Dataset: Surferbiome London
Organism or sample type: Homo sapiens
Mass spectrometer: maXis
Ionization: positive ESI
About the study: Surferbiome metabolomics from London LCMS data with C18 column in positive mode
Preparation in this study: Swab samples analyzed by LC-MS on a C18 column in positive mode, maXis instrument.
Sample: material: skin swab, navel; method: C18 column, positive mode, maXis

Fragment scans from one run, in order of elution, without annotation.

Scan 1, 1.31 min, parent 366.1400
{"peak_mz": [153.993,157.079,160.987,163.072,165.097,174.215,178.999,181.080,195.098,215.057,215.196,217.808,223.094,233.079,242.994,251.155,255.045,261.106,267.060,269.756,314.152,319.238,332.153,340.230,345.109,349.231,351.211,366.140], "rel_int": [15,20,17,15,20,5,26,15,15,19,2,15,17,19,21,17,11,17,10,5,21,19,15,13,17,15,16,100]}

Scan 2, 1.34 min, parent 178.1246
{"peak_mz": [87.082,94.031,97.992,99.948,118.085,119.047,125.008,135.043,135.945,136.073,137.060,137.079,139.027,143.107,147.049,148.035,159.001,160.103,178.123], "rel_int": [30,38,39,50,32,73,33,17,40,18,36,36,39,31,47,32,32,36,100]}

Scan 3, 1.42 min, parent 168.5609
{"peak_mz": [82.077,85.062,85.079,106.036,109.064,111.081,123.048,124.045,125.063,126.034,128.952,138.975,139.109,144.960,145.018,150.088,150.137,151.042,151.076,151.096,152.951,163.014,166.985], "rel_int": [66,83,20,31,81,70,100,39,80,20,46,89,45,86,56,85,59,66,48,68,46,38,31]}

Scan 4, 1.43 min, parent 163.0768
{"peak_mz": [93.098,96.911,102.971,105.034,106.036,109.099,114.967,121.098,123.040,125.987,126.008,126.993,127.079,130.029,131.033,139.982,144.109,163.076], "rel_int": [7,8,11,41,10,11,14,10,8,8,12,14,7,10,11,9,14,100]}

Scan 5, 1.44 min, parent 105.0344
{"peak_mz": [84.960,86.426,94.077,105.035], "rel_int": [14,4,18,100]}

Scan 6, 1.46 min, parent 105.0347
{"peak_mz": [92.966,105.035], "rel_int": [16,100]}

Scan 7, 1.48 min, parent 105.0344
{"peak_mz": [79.015,88.040,105.036], "rel_int": [11,19,100]}

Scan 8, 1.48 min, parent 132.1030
{"peak_mz": [77.918,86.098,105.066,113.062,113.965,132.103], "rel_int": [34,100,40,42,25,85]}

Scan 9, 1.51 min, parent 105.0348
{"peak_mz": [78.467,83.749,88.017,95.956,96.467,105.036], "rel_int": [2,16,5,16,17,100]}

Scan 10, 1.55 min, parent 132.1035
{"peak_mz": [86.097,87.099,103.073,110.922,111.144,127.005,127.126,132.104], "rel_int": [78,19,15,16,15,5,15,100]}

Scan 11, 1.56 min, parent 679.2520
{"peak_mz": [149.060,174.142,224.981,235.959,243.100,248.981,315.214,316.125,319.874,334.087,337.106,337.170,338.111,340.942,341.688,346.171,353.245,365.137,365.194,365.230,366.142,366.177,367.215,444.104,488.732,520.005,549.044,560.346], "rel_int": [4,4,3,4,3,5,4,4,3,5,30,5,10,3,3,5,4,100,5,4,21,4,4,3,4,3,5,4]}

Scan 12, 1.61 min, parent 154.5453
{"peak_mz": [85.027,92.964,95.091,96.089,99.077,101.064,105.034,107.037,108.049,109.099,113.965,114.091,119.087,137.058,137.098,145.017,152.038], "rel_int": [42,9,63,46,53,46,100,25,28,50,29,45,49,28,82,42,42]}

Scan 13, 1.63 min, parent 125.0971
{"peak_mz": [95.067,102.971,107.000,108.045,125.096], "rel_int": [74,52,37,60,100]}

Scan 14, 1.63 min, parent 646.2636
{"peak_mz": [149.061,149.094,150.063,151.064,203.815,289.759,305.131,305.176,311.055,315.122,316.130,317.122,331.186,332.091,332.151,333.164,335.193,337.103,349.057,366.145,407.105,436.932,437.106,439.145,476.191,490.098,513.565,530.936], "rel_int": [100,9,11,10,8,8,9,7,8,34,19,7,8,10,25,7,6,30,6,10,6,9,6,7,7,9,10,8]}

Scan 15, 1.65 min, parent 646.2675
{"peak_mz": [105.035,121.028,148.863,149.061,150.064,152.072,160.998,211.070,233.070,292.123,315.125,316.124,319.211,331.085,332.151,332.994,333.164,336.180,337.108,365.130,371.114,406.252,407.049,417.048,428.867,434.074,435.093,611.315], "rel_int": [14,10,9,100,32,13,17,13,9,10,79,9,9,10,64,9,9,9,78,11,15,14,9,12,12,10,11,9]}

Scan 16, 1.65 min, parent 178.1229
{"peak_mz": [91.055,101.066,119.048,125.099,131.067,133.105,137.962,141.095,142.098,143.108,162.006,178.124], "rel_int": [39,32,29,32,36,50,33,25,32,41,31,100]}

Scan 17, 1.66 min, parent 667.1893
{"peak_mz": [150.057,194.062,209.062,245.922,267.057,283.021,301.054,319.005,331.031,337.108,337.133,345.294,351.121,352.132,352.252,353.079,354.084,355.089,355.291,365.138,366.054,414.054,420.991,434.082,468.957,478.258,488.085,513.083], "rel_int": [23,22,28,19,19,19,26,20,26,26,19,19,25,19,21,100,46,25,23,19,25,25,19,20,23,27,31,26]}

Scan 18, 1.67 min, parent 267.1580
{"peak_mz": [97.064,105.034,127.074,135.117,137.097,149.108,151.115,152.109,157.089,169.149,173.092,175.114,184.102,187.146,199.070,205.124,210.052,233.149,233.869,237.127,248.103,249.156,256.069,262.094,267.161], "rel_int": [17,17,15,12,16,25,15,10,10,15,15,15,12,20,15,22,5,9,2,15,16,15,17,8,100]}

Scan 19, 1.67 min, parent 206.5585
{"peak_mz": [87.010,93.123,97.066,103.042,105.033,107.093,113.963,115.010,116.031,123.084,160.993,161.139,161.998,171.047,171.104,179.002,186.079,187.062,189.123,189.158,190.127,195.051,197.011,204.066,205.043], "rel_int": [3,11,13,23,100,38,27,42,12,24,43,30,24,18,59,23,22,39,21,33,16,59,28,36,29]}

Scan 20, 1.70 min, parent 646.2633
{"peak_mz": [95.867,149.062,150.062,160.992,177.005,183.100,223.130,231.005,267.135,315.123,316.127,318.139,327.065,332.148,332.204,333.151,333.197,334.171,337.104,338.107,341.107,357.851,399.068,410.067,412.175,458.061,584.120,624.955], "rel_int": [12,100,17,10,9,6,8,9,9,49,22,8,11,26,9,20,7,7,35,9,9,6,7,8,8,8,7,7]}

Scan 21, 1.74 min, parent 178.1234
{"peak_mz": [91.057,105.033,105.076,119.055,125.099,136.075,137.079,142.980,143.106,148.977,165.063,178.125], "rel_int": [21,21,17,21,8,17,12,11,9,14,8,100]}

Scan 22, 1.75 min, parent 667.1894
{"peak_mz": [232.842,269.003,309.067,330.893,337.095,340.043,351.181,351.223,352.221,353.080,353.146,354.080,355.086,355.283,409.061,415.227,417.072,421.064,452.120,453.118,461.027,470.974,547.074,552.028,581.039,595.169,632.081,642.086], "rel_int": [22,25,20,17,17,24,16,32,23,100,22,43,38,41,25,17,19,21,17,22,25,17,37,16,16,18,18,25]}

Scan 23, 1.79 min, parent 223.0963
{"peak_mz": [95.047,99.044,100.061,109.100,119.101,119.155,149.060,153.961,155.107,159.975,164.166,173.092,177.058,178.120,184.105,185.107,187.108,195.121,200.979,204.108,205.191,207.104,207.139,213.099,223.099], "rel_int": [52,59,60,63,13,9,22,45,56,42,58,20,50,50,25,27,33,56,40,35,34,43,8,47,100]}

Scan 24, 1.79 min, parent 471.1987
{"peak_mz": [105.035,132.098,132.116,149.808,161.003,163.088,179.002,201.001,210.969,229.086,231.072,233.079,234.079,242.143,250.995,255.033,261.114,262.113,263.122,263.147,264.119,267.050,337.103,351.912,367.097,437.151,453.313,469.259], "rel_int": [17,11,15,11,13,16,12,13,13,11,18,52,17,15,16,11,100,17,16,13,10,11,12,15,13,21,10,11]}

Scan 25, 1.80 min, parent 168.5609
{"peak_mz": [120.079,124.990,125.061,132.993,133.068,136.050,136.068,138.060,141.088,146.949,151.101,155.038], "rel_int": [56,57,100,72,66,76,46,38,85,96,25,34]}

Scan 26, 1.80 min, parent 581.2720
{"peak_mz": [160.988,183.041,237.112,249.154,265.148,267.155,267.919,268.159,269.137,290.037,303.124,337.104,338.107,339.103,353.162,371.164,397.009,407.066,419.052,419.138,421.089,421.163,437.136,466.099,483.142,501.047,521.207,541.168], "rel_int": [21,14,18,24,46,100,18,18,14,19,15,90,24,17,18,14,19,26,14,15,16,15,17,25,21,16,15,15]}

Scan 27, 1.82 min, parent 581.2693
{"peak_mz": [159.819,160.990,162.870,194.996,233.073,249.153,263.125,265.142,267.156,267.832,315.125,337.107,337.157,338.112,339.098,343.037,347.025,363.063,365.135,372.863,419.072,421.161,424.072,447.996,484.474,522.347,535.200,549.025], "rel_int": [16,18,16,16,13,19,15,13,100,16,14,56,33,25,12,13,12,18,24,15,13,19,12,15,12,22,19,12]}

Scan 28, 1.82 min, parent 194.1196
{"peak_mz": [88.954,89.061,118.100,123.035,125.970,139.978,153.916,162.066,163.990,169.962,171.953,175.112,177.116], "rel_int": [88,75,66,97,21,54,9,100,91,34,13,95,67]}

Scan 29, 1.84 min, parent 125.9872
{"peak_mz": [82.064,84.011,84.960,88.937,97.068,102.967,107.084], "rel_int": [63,8,100,79,32,92,89]}

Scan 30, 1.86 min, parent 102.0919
{"peak_mz": [80.108,84.093,84.962,88.023,97.030,97.992,100.030,102.092], "rel_int": [8,82,48,89,100,97,89,63]}

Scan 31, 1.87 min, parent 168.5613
{"peak_mz": [84.962,105.038,109.064,114.952,115.008,127.076,134.107,141.060,143.078,145.060,146.958,149.116,152.105,154.059,155.973,158.015,167.046], "rel_int": [92,69,47,60,47,42,72,58,75,80,47,29,84,77,76,64,100]}

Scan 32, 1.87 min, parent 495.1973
{"peak_mz": [160.992,215.027,231.093,233.082,238.973,245.075,248.911,257.005,259.103,261.107,267.052,283.151,284.159,285.070,286.066,308.107,311.078,330.066,334.094,337.104,338.109,339.117,344.117,354.130,381.134,389.092,401.187,460.140], "rel_int": [24,14,14,15,17,17,19,24,19,15,18,16,20,16,14,20,20,20,21,100,29,16,15,15,15,19,15,14]}

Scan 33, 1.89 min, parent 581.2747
{"peak_mz": [225.067,241.148,265.143,267.063,267.110,267.157,267.190,268.142,269.166,281.044,290.999,337.110,338.107,353.132,365.012,366.137,367.168,368.228,373.081,384.166,407.061,435.068,441.155,480.303,506.055,533.315,541.190,557.712], "rel_int": [15,29,26,26,26,74,23,17,22,17,25,100,16,20,16,17,17,27,18,18,26,20,23,20,25,24,19,21]}

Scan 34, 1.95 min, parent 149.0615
{"peak_mz": [74.938,87.046,98.120,105.034,106.039,107.047,118.040,130.024,149.061], "rel_int": [3,2,2,13,3,2,2,1,100]}

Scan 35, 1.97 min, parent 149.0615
{"peak_mz": [76.059,81.996,82.922,84.963,87.975,95.892,105.034,106.017,106.037,106.858,121.111,131.085,149.062], "rel_int": [1,1,1,2,1,1,13,2,3,1,2,2,100]}

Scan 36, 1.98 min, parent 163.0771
{"peak_mz": [81.071,86.954,95.980,105.035,127.076,127.094,134.056,145.080,163.076], "rel_int": [16,10,2,72,19,12,11,13,100]}

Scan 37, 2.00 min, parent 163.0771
{"peak_mz": [84.963,91.055,97.068,104.978,105.034,106.036,116.960,119.049,127.083,163.079], "rel_int": [27,9,25,24,98,21,15,21,13,100]}

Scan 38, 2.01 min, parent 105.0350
{"peak_mz": [77.038,83.005,83.935,105.035], "rel_int": [15,14,11,100]}

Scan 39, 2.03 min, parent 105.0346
{"peak_mz": [83.359,105.035], "rel_int": [3,100]}

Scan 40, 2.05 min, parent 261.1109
{"peak_mz": [89.016,99.044,125.059,129.169,143.142,149.094,165.092,167.108,169.072,169.121,181.050,195.946,207.135,209.122,209.151,215.059,219.022,222.878,225.157,226.154,227.164,228.141,240.102,243.227,245.096,251.073,256.046,261.112], "rel_int": [4,13,12,9,7,5,10,12,12,10,9,8,12,8,13,10,9,9,10,5,9,12,11,14,7,13,9,100]}

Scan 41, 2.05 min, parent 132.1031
{"peak_mz": [86.099,87.102,99.040,106.013,113.060,116.061,132.104], "rel_int": [43,9,9,13,15,10,100]}

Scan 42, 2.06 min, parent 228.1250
{"peak_mz": [83.048,96.052,105.036,106.033,109.066,114.093,116.898,127.111,133.096,137.183,139.139,149.061,150.062,151.113,154.044,167.072,169.123,175.117,191.144,197.019,209.116,209.159,209.202,210.155,210.241,211.098,212.103,213.102], "rel_int": [5,4,34,5,6,5,5,9,4,5,7,100,13,5,5,5,7,5,5,5,5,17,5,13,5,37,13,5]}

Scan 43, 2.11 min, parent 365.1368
{"peak_mz": [87.047,149.060,158.082,184.107,191.060,195.101,195.935,197.095,207.109,211.131,233.034,233.079,249.037,271.071,271.827,281.102,282.082,282.998,284.297,291.111,308.215,317.161,318.199,321.128,348.308,349.198,363.166,365.137], "rel_int": [5,5,5,3,4,4,4,3,3,3,3,5,4,4,3,5,4,4,4,4,4,4,4,3,4,3,4,100]}

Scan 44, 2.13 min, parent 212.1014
{"peak_mz": [78.047,95.051,95.102,105.036,106.041,111.081,111.929,123.048,123.097,133.112,135.082,135.133,137.098,145.984,149.061,150.066,150.105,151.064,153.084,154.114,155.110,162.079,171.836,179.074,195.117,195.125,207.143,210.167], "rel_int": [2,2,2,42,7,2,2,2,2,2,2,2,2,3,100,11,3,4,2,2,2,2,2,2,2,3,2,2]}

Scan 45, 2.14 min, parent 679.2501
{"peak_mz": [163.080,165.087,166.084,243.096,288.775,310.915,315.118,317.026,328.994,337.104,337.154,337.219,338.111,365.136,365.208,366.138,367.051,367.141,368.980,394.972,406.985,455.979,477.098,513.016,526.124,548.080,575.895,623.103], "rel_int": [4,3,4,3,4,3,3,3,3,48,4,4,14,100,6,10,3,4,3,3,3,4,3,4,3,3,4,3]}

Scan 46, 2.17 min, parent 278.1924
{"peak_mz": [83.052,105.073,115.114,117.072,117.096,118.072,120.142,157.124,163.027,163.080,167.108,178.078,178.157,179.089,179.140,190.168,191.091,195.137,195.910,199.064,203.089,209.047,218.113,233.135,234.146,242.149,256.021,278.193], "rel_int": [20,16,28,45,26,21,17,19,25,19,26,28,26,16,19,28,24,26,19,20,20,18,25,31,22,20,24,100]}

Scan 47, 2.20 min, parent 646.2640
{"peak_mz": [105.037,149.062,150.065,185.136,202.886,233.076,249.046,269.104,285.020,315.126,315.159,316.125,316.178,332.146,333.152,334.742,335.200,337.108,340.029,363.120,365.134,393.133,394.911,405.035,409.809,433.039,437.236,457.062], "rel_int": [8,100,32,7,9,7,7,8,8,56,16,8,7,9,9,7,7,31,8,7,7,8,9,8,7,6,8,7]}

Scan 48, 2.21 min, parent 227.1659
{"peak_mz": [95.050,95.088,99.050,104.907,105.036,106.039,107.087,108.035,109.099,114.955,125.098,128.119,133.103,134.103,135.085,149.062,150.063,159.004,163.149,164.107,173.157,176.070,191.106,191.149,200.914,211.097,212.099,227.169], "rel_int": [10,6,6,6,23,6,7,7,6,6,10,6,6,7,7,100,13,6,6,6,6,7,10,6,6,24,11,13]}

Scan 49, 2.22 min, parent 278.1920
{"peak_mz": [91.053,103.054,105.034,105.073,117.072,117.094,118.083,139.078,148.122,155.090,160.993,163.113,191.084,203.087,205.254,218.111,231.202,233.138,234.137,235.148,243.128,243.165,251.086,259.116,259.212,267.054,276.177,278.191], "rel_int": [54,23,31,36,30,25,19,27,28,23,23,27,30,26,12,30,32,36,28,29,23,16,13,27,21,16,22,100]}

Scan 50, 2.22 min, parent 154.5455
{"peak_mz": [95.086,98.065,99.046,101.058,105.035,106.040,109.104,110.101,137.061,137.102,138.098,145.019], "rel_int": [61,36,73,44,94,18,66,58,100,46,54,54]}

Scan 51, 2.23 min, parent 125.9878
{"peak_mz": [81.070,84.960,102.024,107.000], "rel_int": [41,100,41,61]}
